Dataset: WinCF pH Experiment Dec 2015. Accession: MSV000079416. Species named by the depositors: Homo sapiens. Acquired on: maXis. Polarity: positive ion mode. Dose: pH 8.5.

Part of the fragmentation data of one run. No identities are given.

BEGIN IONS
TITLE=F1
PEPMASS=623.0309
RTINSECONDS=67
112.049 85
115.033 28
130.083 37
186.073 32
199.115 34
226.084 36
258.135 38
266.262 37
289.018 26
291.938 28
375.216 29
398.879 45
403.171 39
413.972 35
415.944 37
425.146 50
431.882 26
450.990 29
461.012 23
463.247 35
466.904 26
475.990 34
477.988 27
479.001 25
486.207 26
490.873 27
499.984 29
500.042 27
500.807 27
533.121 22
540.009 72
543.916 26
558.015 46
590.958 25
594.041 32
623.035 100
END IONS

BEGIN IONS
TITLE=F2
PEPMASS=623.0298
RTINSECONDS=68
159.090 22
168.002 27
180.085 31
196.002 30
235.132 30
292.924 33
300.830 23
308.229 24
343.154 23
353.943 16
378.118 16
383.171 27
384.956 25
393.983 27
414.000 22
415.968 20
417.230 36
443.184 20
455.989 18
477.983 44
478.975 24
485.712 22
494.996 27
513.044 22
520.015 12
540.007 64
558.018 29
587.788 15
587.855 17
602.038 21
620.300 20
620.939 15
621.460 18
623.031 100
END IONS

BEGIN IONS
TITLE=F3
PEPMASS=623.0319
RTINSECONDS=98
145.068 17
147.060 11
188.071 22
205.093 16
210.052 22
243.940 30
300.041 19
325.031 12
329.894 15
333.246 22
337.039 21
348.900 10
362.188 26
363.048 15
402.058 18
417.180 20
452.033 17
454.022 19
457.196 13
468.035 23
512.949 15
517.552 18
518.072 10
520.029 32
529.108 11
541.027 17
546.785 20
554.215 11
604.885 16
621.440 10
623.026 100
END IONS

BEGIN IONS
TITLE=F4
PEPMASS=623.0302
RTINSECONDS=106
136.059 54
144.076 66
205.098 58
221.886 32
234.997 64
315.002 65
318.856 88
332.927 97
359.236 46
363.279 45
372.038 60
398.807 52
398.835 31
403.111 57
413.256 69
415.255 60
415.964 54
416.986 53
432.026 58
439.888 55
454.911 58
475.986 39
477.987 34
481.959 54
507.175 45
507.488 66
539.999 65
540.999 92
558.010 57
590.910 40
623.029 100
END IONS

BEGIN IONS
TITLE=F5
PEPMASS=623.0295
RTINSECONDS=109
147.113 44
151.001 36
152.051 25
167.114 31
227.073 17
258.138 34
290.927 32
302.923 34
306.048 24
327.944 23
333.947 22
346.913 24
348.856 22
384.866 32
386.006 29
390.887 29
415.964 19
416.970 29
447.219 24
456.983 19
457.987 21
465.248 36
474.907 30
475.821 22
476.008 21
477.992 42
504.394 43
540.007 74
541.005 34
558.015 30
564.229 16
580.551 15
620.563 19
623.034 100
END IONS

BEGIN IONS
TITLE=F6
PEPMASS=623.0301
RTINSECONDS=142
115.033 32
122.058 38
227.135 36
290.924 37
307.124 39
331.945 27
337.108 45
341.249 52
341.973 39
343.279 45
371.728 29
374.943 41
393.971 23
395.927 41
403.965 54
404.876 32
413.972 62
457.974 41
468.960 35
475.969 21
477.977 64
480.935 40
484.805 21
496.908 51
511.217 21
525.237 45
528.225 31
540.006 73
541.005 29
558.003 30
604.093 25
620.176 30
621.266 43
623.029 100
END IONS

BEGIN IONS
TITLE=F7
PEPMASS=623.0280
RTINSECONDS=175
167.999 39
174.041 27
178.000 48
226.973 21
274.905 30
309.112 26
323.226 19
337.093 41
406.390 55
415.976 22
431.997 23
449.049 47
450.888 30
453.796 35
477.983 31
478.991 25
500.757 27
508.841 24
527.129 36
540.006 85
541.003 19
623.032 100
END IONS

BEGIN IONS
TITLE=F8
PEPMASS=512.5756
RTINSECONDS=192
110.073 11
112.053 27
127.084 17
129.097 20
136.059 48
145.044 16
152.057 14
166.066 12
171.073 17
173.093 12
184.104 11
187.105 100
189.084 11
229.111 12
244.123 15
246.986 14
259.030 12
267.114 12
310.183 15
311.151 12
338.266 11
349.190 13
357.178 33
388.172 14
393.198 12
399.419 12
402.696 12
413.147 13
415.255 12
438.692 11
462.897 12
468.267 14
503.703 12
510.278 14
510.557 12
510.772 14
END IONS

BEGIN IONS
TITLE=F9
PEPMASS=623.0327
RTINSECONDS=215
115.036 29
136.057 25
152.061 55
154.082 21
156.085 39
175.118 29
189.095 23
193.041 25
205.086 27
257.152 26
270.994 30
281.100 28
309.711 43
310.888 26
315.158 22
361.096 22
380.987 22
400.274 33
401.054 39
402.915 22
413.010 30
415.150 26
430.223 23
431.213 34
454.874 23
464.022 22
468.044 21
486.514 28
489.953 31
504.832 36
505.051 21
525.255 21
544.886 21
602.253 23
620.699 29
623.037 100
END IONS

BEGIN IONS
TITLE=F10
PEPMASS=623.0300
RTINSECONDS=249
152.049 29
189.087 26
211.103 27
213.121 26
220.105 46
233.158 35
237.081 33
242.059 24
250.932 32
283.137 30
295.195 23
304.978 29
318.848 27
341.146 25
365.127 33
393.972 29
398.935 26
402.449 29
410.231 34
415.041 24
415.965 30
425.265 28
433.131 25
437.894 24
453.214 23
463.209 29
468.780 23
476.008 28
480.255 34
487.712 31
529.996 40
540.008 100
540.089 37
541.000 25
621.336 28
623.038 55
END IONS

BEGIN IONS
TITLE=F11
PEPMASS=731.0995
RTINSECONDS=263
104.067 7
129.117 7
138.049 7
145.092 7
171.119 7
173.091 9
196.100 7
212.152 8
213.086 10
216.094 7
217.124 7
226.114 7
245.782 8
261.016 8
297.084 20
298.093 7
299.101 10
312.232 7
354.407 8
355.060 10
356.060 19
359.059 8
375.667 9
377.043 100
377.190 9
378.046 37
379.060 8
399.026 7
412.254 7
450.724 11
458.498 10
512.967 7
531.846 8
542.957 7
565.665 10
580.969 8
END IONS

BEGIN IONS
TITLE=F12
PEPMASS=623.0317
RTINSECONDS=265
102.069 50
115.033 100
147.111 47
159.115 47
191.063 50
214.123 71
225.099 59
226.114 75
233.170 55
235.113 51
256.162 62
276.172 46
281.137 47
300.189 47
333.199 47
339.844 51
341.304 60
355.066 48
380.018 59
391.139 64
393.971 50
416.942 47
419.003 55
431.948 73
433.983 47
436.983 46
440.464 50
455.217 55
476.264 55
476.945 50
539.996 68
564.900 51
605.189 52
612.271 53
621.232 48
623.039 98
END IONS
